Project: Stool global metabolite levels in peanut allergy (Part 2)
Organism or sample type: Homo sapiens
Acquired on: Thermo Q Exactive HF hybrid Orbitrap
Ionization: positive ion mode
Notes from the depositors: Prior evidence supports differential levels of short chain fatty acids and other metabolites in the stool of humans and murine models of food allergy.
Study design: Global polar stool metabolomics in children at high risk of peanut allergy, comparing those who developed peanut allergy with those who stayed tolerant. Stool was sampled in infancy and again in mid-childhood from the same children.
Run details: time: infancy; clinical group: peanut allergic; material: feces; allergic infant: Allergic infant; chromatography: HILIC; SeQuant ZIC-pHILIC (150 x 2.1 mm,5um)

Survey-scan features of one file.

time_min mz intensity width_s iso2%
7.83 167.057 1.0e6 15 -
7.83 375.178 9.4e5 17 -
7.83 130.023 8.7e5 13 -
7.83 187.108 8.5e5 37 -
7.83 267.110 7.0e5 15 -
7.83 160.097 4.6e5 15 -
7.83 178.108 3.6e5 27 -
7.83 247.162 3.6e5 17 -
7.83 131.047 3.3e5 12 -
7.83 329.136 2.8e5 19 -
7.83 329.147 2.8e5 20 -
7.83 321.107 2.6e5 15 -
7.83 239.103 2.6e5 25 -
7.83 260.151 2.5e5 19 -
7.83 141.005 2.2e5 15 -
7.83 141.464 2.0e5 12 -
7.83 405.208 1.8e5 17 -
7.83 350.125 1.7e5 15 -
7.83 269.074 1.7e5 10 -
7.83 289.119 1.4e5 12 -
7.86 204.123 1.0e6 17 -
7.86 152.057 8.9e5 20 -
7.86 360.203 8.3e5 21 -
7.86 218.103 5.6e5 17 -
7.86 268.157 3.5e5 12 -
7.86 217.118 3.1e5 35 -
7.86 274.177 2.9e5 13 -
7.86 140.668 2.8e5 14 -
7.86 405.203 2.6e5 19 -
7.86 248.089 2.5e5 15 -
7.86 321.104 2.4e5 15 -
7.86 152.071 1.9e5 26 -
7.86 521.292 1.9e5 17 -
7.88 360.200 1.0e6 17 -
7.88 171.113 4.6e5 30 -
7.88 291.102 4.5e5 11 -
7.88 211.108 3.5e5 11 -
7.88 162.113 2.9e5 15 -
7.88 190.108 2.7e5 17 -
7.88 141.127 2.1e5 17 -
7.88 164.057 2.1e5 15 -
7.88 261.149 2.0e5 17 -
7.88 190.090 1.5e5 7 -
7.88 162.038 1.5e5 13 -
7.91 228.084 1.1e6 17 -
7.91 116.071 5.3e5 12 -
7.91 367.148 4.7e5 23 -
7.91 146.082 4.0e5 41 -
7.91 247.022 4.0e5 19 -
7.91 287.125 3.9e5 30 -
7.91 175.108 3.9e5 22 -
7.91 268.155 3.4e5 31 -
7.91 180.066 3.3e5 22 -
7.91 225.099 3.2e5 19 -
7.91 296.133 2.8e5 29 -
7.91 318.189 2.8e5 21 -
7.91 253.128 2.3e5 21 -
7.91 238.128 2.0e5 27 -
7.91 271.080 2.0e5 14 -
7.91 213.098 1.8e5 25 -
7.91 258.146 1.6e5 7 -
7.91 354.284 1.5e5 20 -
7.91 260.114 1.5e5 11 -
7.91 252.107 1.4e5 12 -
7.94 112.051 1.1e6 12 -
7.94 207.106 1.0e6 14 -
7.94 129.055 4.8e5 12 -
7.94 291.100 4.2e5 15 -
7.94 367.152 4.1e5 22 -
7.94 287.122 4.1e5 24 -
7.94 229.087 3.4e5 24 -
7.94 296.135 2.3e5 38 -
7.94 101.060 1.9e5 9 -
7.94 411.193 1.8e5 16 -
7.94 261.649 1.8e5 14 -
7.94 196.097 1.7e5 13 -
7.94 180.087 1.6e5 11 -
7.94 251.101 1.5e5 11 -
7.94 258.144 1.5e5 12 -
7.97 118.109 8.8e5 7 -
7.97 198.076 7.2e5 14 -
7.97 187.058 6.2e5 20 -
7.97 154.050 5.3e5 12 -
7.97 180.066 4.8e5 14 -
7.97 337.198 4.3e5 12 -
7.97 191.103 3.9e5 16 -
7.97 316.125 3.4e5 17 -
7.97 225.097 2.8e5 21 -
7.97 301.088 2.2e5 12 -
7.97 378.178 2.1e5 37 -
7.97 253.131 2.0e5 14 -
7.97 69.071 1.9e5 15 -
7.97 83.050 1.8e5 7 -
7.97 247.166 1.7e5 21 -
7.97 344.213 1.6e5 9 -
8.00 148.061 1.1e6 16 -
8.00 266.101 7.2e5 17 -
8.00 300.145 6.2e5 27 -
8.00 211.070 5.4e5 14 -
8.00 337.195 4.8e5 14 -
8.00 248.114 4.2e5 37 -
8.00 145.050 4.1e5 27 -
8.00 172.061 4.0e5 16 -
8.00 318.193 3.8e5 16 -
8.00 208.119 3.4e5 16 -
8.00 519.273 2.7e5 20 -
8.00 320.180 2.7e5 9 -
8.00 126.055 2.6e5 12 -
8.00 101.060 2.5e5 9 -
8.00 302.120 2.4e5 20 -
8.00 213.116 2.3e5 19 -
8.00 239.101 1.9e5 32 -
8.00 365.154 1.8e5 17 -
8.00 320.183 1.8e5 9 -
8.00 173.129 1.7e5 15 -
8.00 344.183 1.5e5 14 -
8.00 331.149 1.5e5 20 -
8.03 260.139 1.1e6 20 -
8.03 262.129 7.7e5 19 -
8.03 211.069 5.8e5 17 -
8.03 326.179 5.2e5 14 -
8.03 353.190 4.6e5 17 -
8.03 182.103 4.3e5 22 -
8.03 187.072 3.9e5 12 -
8.03 316.122 3.4e5 17 -
8.03 208.118 3.1e5 25 -
8.03 378.173 2.9e5 24 -
8.03 302.123 2.8e5 9 -
8.03 266.124 2.7e5 16 -
8.03 196.097 1.9e5 12 -
8.03 241.118 1.7e5 10 -
8.03 118.040 1.7e5 12 -
8.03 214.072 1.6e5 14 -
8.03 235.164 1.5e5 10 -
8.03 204.034 1.5e5 15 -
8.06 244.078 1.0e6 22 -
8.06 266.103 1.0e6 14 -
8.06 281.141 1.0e6 33 -
8.06 163.061 9.2e5 17 -
8.06 198.077 8.7e5 11 -
8.06 262.128 7.8e5 17 -
8.06 353.193 4.9e5 10 -
8.06 368.132 4.7e5 28 -
8.06 326.183 4.0e5 12 -
8.06 182.103 3.9e5 18 -
8.06 260.641 3.5e5 19 -
8.06 230.103 3.5e5 33 -
8.06 519.277 2.3e5 15 -
8.06 117.782 2.1e5 15 -
8.06 167.092 1.9e5 15 -
8.06 342.156 1.8e5 31 -
8.06 321.077 1.7e5 16 -
8.06 235.167 1.7e5 13 -
8.06 195.086 1.7e5 12 -
8.06 203.103 1.6e5 12 -
8.09 173.068 1.0e6 14 -
8.09 300.143 5.1e5 25 -
8.09 189.074 5.0e5 15 -
8.09 368.136 3.8e5 25 -
8.09 323.143 3.1e5 15 -
8.09 323.146 2.7e5 17 -
8.09 131.071 2.5e5 17 -
8.09 129.055 2.4e5 16 -
8.09 81.034 2.2e5 17 -
8.09 144.982 2.2e5 23 -
8.09 127.039 2.1e5 12 -
8.09 283.127 1.9e5 15 -
8.09 136.062 1.7e5 10 -
8.09 396.160 1.6e5 15 -
8.09 195.049 1.5e5 12 -
8.09 236.185 1.5e5 15 -
8.12 205.091 8.9e5 15 -
8.12 292.152 7.9e5 15 -
8.12 292.149 7.6e5 17 -
8.12 232.117 7.0e5 24 -
8.12 242.103 4.4e5 18 -
8.12 97.029 4.0e5 20 -
8.12 175.031 3.2e5 8 -
8.12 119.084 3.1e5 17 -
8.12 238.126 2.5e5 10 -
8.12 441.190 2.3e5 25 -
8.12 242.159 2.2e5 57 -
8.12 393.208 2.1e5 13 -
8.12 306.117 2.0e5 23 -
8.12 115.039 1.8e5 16 -
8.12 359.143 1.7e5 22 -
8.12 132.066 1.5e5 6 -
8.12 314.143 1.4e5 13 -
8.15 208.081 2.7e5 5 -
8.15 214.108 2.4e5 13 -
8.15 316.173 2.3e5 23 -
8.15 151.058 2.1e5 11 -
8.15 342.153 2.1e5 28 -
8.15 299.100 1.9e5 13 -
8.15 231.169 1.8e5 8 -
8.15 188.128 1.6e5 11 -
8.17 232.119 9.9e5 20 -
8.17 441.185 4.0e5 18 -
8.17 85.029 3.9e5 20 -
8.17 208.065 2.3e5 13 -
8.17 154.073 2.3e5 16 -
8.17 316.177 2.2e5 20 -
8.17 371.146 2.1e5 13 -
8.17 84.045 2.0e5 10 -
8.17 396.164 1.7e5 11 -
8.17 295.138 1.7e5 11 -
8.17 202.108 1.5e5 14 -
8.17 214.090 1.5e5 17 -
8.19 175.029 7.6e5 13 -
8.19 269.106 6.7e5 19 -
8.19 175.113 6.3e5 16 -
8.19 258.110 5.0e5 19 -
8.19 176.069 4.7e5 16 -
8.19 299.097 2.9e5 10 -
8.19 213.086 2.7e5 24 -
8.19 247.134 1.9e5 16 -
8.19 231.171 1.6e5 13 -
8.19 174.522 1.6e5 11 -
8.19 234.086 1.5e5 16 -
8.19 291.153 1.5e5 30 -
8.19 269.100 1.4e5 10 -
8.19 359.147 1.4e5 15 -
8.22 104.053 9.6e5 12 -
8.22 183.075 3.3e5 14 -
8.22 242.101 2.9e5 22 -
8.22 136.062 2.7e5 12 -
8.22 247.131 2.6e5 18 -
8.22 475.245 2.2e5 19 -
8.22 207.097 2.0e5 17 -
8.22 132.066 1.5e5 10 -
8.25 208.082 9.2e5 19 -
8.25 173.045 6.5e5 11 -
8.25 205.091 5.9e5 10 -
8.25 258.107 5.5e5 17 -
8.25 138.049 5.3e5 10 -
8.25 201.087 4.7e5 13 -
8.25 114.055 4.5e5 17 -
8.25 150.025 4.3e5 12 -
8.25 155.069 4.3e5 12 -
8.25 169.059 3.3e5 12 -
8.25 277.104 3.2e5 17 -
8.25 393.203 2.1e5 19 -
8.25 86.061 1.7e5 11 -
8.25 109.064 1.5e5 12 -
8.25 148.043 1.5e5 8 -
8.25 214.108 1.4e5 12 -
8.28 157.096 9.1e5 6 -
8.28 89.080 4.2e5 16 -
8.28 143.034 3.4e5 15 -
8.28 148.080 2.9e5 12 -
8.28 373.162 2.1e5 19 -
8.31 196.072 1.0e6 13 -
8.31 289.138 7.6e5 20 -
8.31 162.096 6.4e5 19 -
8.31 277.102 2.6e5 16 -
8.31 213.099 1.9e5 23 -
8.31 231.116 1.9e5 25 -
8.31 234.088 1.7e5 12 -
8.31 290.141 1.6e5 8 -
8.31 229.119 1.5e5 12 -
8.33 289.141 7.9e5 21 -
8.33 113.000 7.1e5 16 -
8.33 171.113 4.0e5 66 -
8.33 252.107 2.9e5 22 -
8.33 213.088 2.7e5 19 -
8.33 207.098 2.6e5 14 -
8.33 144.983 2.5e5 21 -
8.33 150.092 2.4e5 13 -
8.33 204.142 2.0e5 14 -
8.33 163.133 2.0e5 13 -
8.33 102.056 1.9e5 15 -
8.33 166.108 1.8e5 10 -
8.33 295.128 1.5e5 13 -
8.33 159.091 1.5e5 9 -
8.33 311.123 1.5e5 13 -
8.33 84.081 1.5e5 13 -
8.33 398.128 1.5e5 18 -
8.36 170.081 1.1e6 16 -
8.36 235.181 9.9e5 39 -
8.36 278.122 7.9e5 17 -
8.36 157.132 4.0e5 17 -
8.36 300.344 3.7e5 11 -
8.36 201.088 3.3e5 9 -
8.36 156.989 3.0e5 17 -
8.36 331.102 2.5e5 27 -
8.36 114.067 2.1e5 10 -
8.36 152.129 2.0e5 14 -
8.36 176.128 2.0e5 6 -
8.36 291.107 1.9e5 17 -
8.36 250.129 1.9e5 16 -
8.36 139.018 1.7e5 36 -
8.36 267.129 1.7e5 13 -
8.36 311.120 1.6e5 22 -
8.36 310.149 1.5e5 11 -
8.36 216.087 1.4e5 18 -
8.38 157.081 5.1e5 14 -
8.38 326.146 4.0e5 33 -
8.38 82.053 4.0e5 16 -
8.38 81.045 2.8e5 8 -
8.38 213.123 2.7e5 34 -
8.38 216.098 2.4e5 16 -
8.38 209.019 2.3e5 13 -
8.38 392.166 1.9e5 23 -
8.38 273.109 1.9e5 23 -
8.38 238.092 1.9e5 19 -
8.38 219.098 1.8e5 20 -
8.38 274.091 1.7e5 6 -
8.38 157.032 1.6e5 12 -
8.38 291.156 1.5e5 9 -
8.41 217.082 9.6e5 14 -
8.41 278.124 8.6e5 19 -
8.41 168.066 5.4e5 28 -
8.41 114.067 4.5e5 12 -
8.41 114.092 3.8e5 11 -
8.41 179.043 3.7e5 13 -
8.41 164.067 2.2e5 11 -
8.41 237.086 2.2e5 33 -
8.41 260.111 2.2e5 33 -
8.41 131.082 1.7e5 16 -
8.41 330.117 1.5e5 8 -
8.43 156.596 4.2e5 14 -
8.43 82.053 4.1e5 16 -
8.43 308.135 3.6e5 50 -
8.43 129.103 3.6e5 19 -
8.43 268.092 2.6e5 11 -
8.43 273.107 2.3e5 17 -
8.43 163.133 2.3e5 25 -
8.43 156.631 2.2e5 13 -
8.43 126.055 1.9e5 26 -
8.43 116.071 1.9e5 23 -
8.43 491.234 1.7e5 22 -
8.43 143.071 1.7e5 8 -
8.43 68.037 1.6e5 8 -
8.46 194.103 5.7e5 19 -
8.46 225.086 4.8e5 16 -
8.46 270.096 4.5e5 31 -
8.46 326.143 4.0e5 38 -
8.46 157.041 3.6e5 14 -
8.46 398.164 3.5e5 11 -
8.46 226.128 3.5e5 12 -
8.46 288.109 3.4e5 36 -
8.46 331.098 3.1e5 25 -
8.46 252.109 2.9e5 16 -
8.46 145.061 2.9e5 6 -
8.46 129.066 2.8e5 9 -
8.46 237.088 2.7e5 28 -
8.46 238.094 2.6e5 16 -
8.46 196.061 2.3e5 12 -
8.46 268.089 2.0e5 13 -
8.46 284.133 2.0e5 20 -
8.46 157.493 1.9e5 14 -
8.46 420.146 1.9e5 13 -
8.46 247.105 1.8e5 16 -
8.46 451.246 1.7e5 27 -
8.46 291.084 1.6e5 13 -
8.46 346.185 1.5e5 14 -
8.49 156.594 4.4e5 16 -
8.49 288.106 4.3e5 39 -
8.49 225.088 4.2e5 20 -
8.49 157.530 4.1e5 16 -
8.49 148.061 3.8e5 6 -
8.49 327.125 3.8e5 14 -
8.49 89.108 2.7e5 17 -
8.49 219.105 2.6e5 14 -
8.49 245.084 2.6e5 14 -
8.49 465.167 2.3e5 19 -
8.49 199.064 2.0e5 19 -
8.49 465.172 1.9e5 17 -
8.49 188.111 1.9e5 9 -
8.49 139.051 1.8e5 8 -
8.49 178.086 1.8e5 17 -
8.49 378.150 1.5e5 6 -
8.49 491.238 1.5e5 8 -
8.49 250.128 1.5e5 17 -
8.49 285.107 1.4e5 11 -
8.52 221.096 3.0e5 19 -
8.52 296.078 2.1e5 25 -
8.52 178.071 1.8e5 33 -
8.52 246.038 1.7e5 16 -
8.52 330.153 1.7e5 25 -
8.54 227.102 9.4e5 9 -
8.54 135.102 6.5e5 11 -
8.54 191.056 3.4e5 6 -
8.54 290.122 3.0e5 26 -
8.54 214.071 3.0e5 20 -
8.54 253.094 2.1e5 18 -
8.54 467.183 2.0e5 17 -
8.54 151.062 1.8e5 6 -
8.54 96.045 1.7e5 23 -
8.54 166.087 1.7e5 36 -
8.57 260.162 4.5e5 14 -
8.57 226.127 4.5e5 25 -
8.57 161.081 3.9e5 17 -
8.57 188.128 3.0e5 33 -
8.57 175.087 2.6e5 18 -
8.57 304.120 2.3e5 20 -
8.57 398.168 2.0e5 9 -
8.57 228.086 2.0e5 8 -
8.57 271.080 1.8e5 20 -
8.57 168.087 1.8e5 16 -
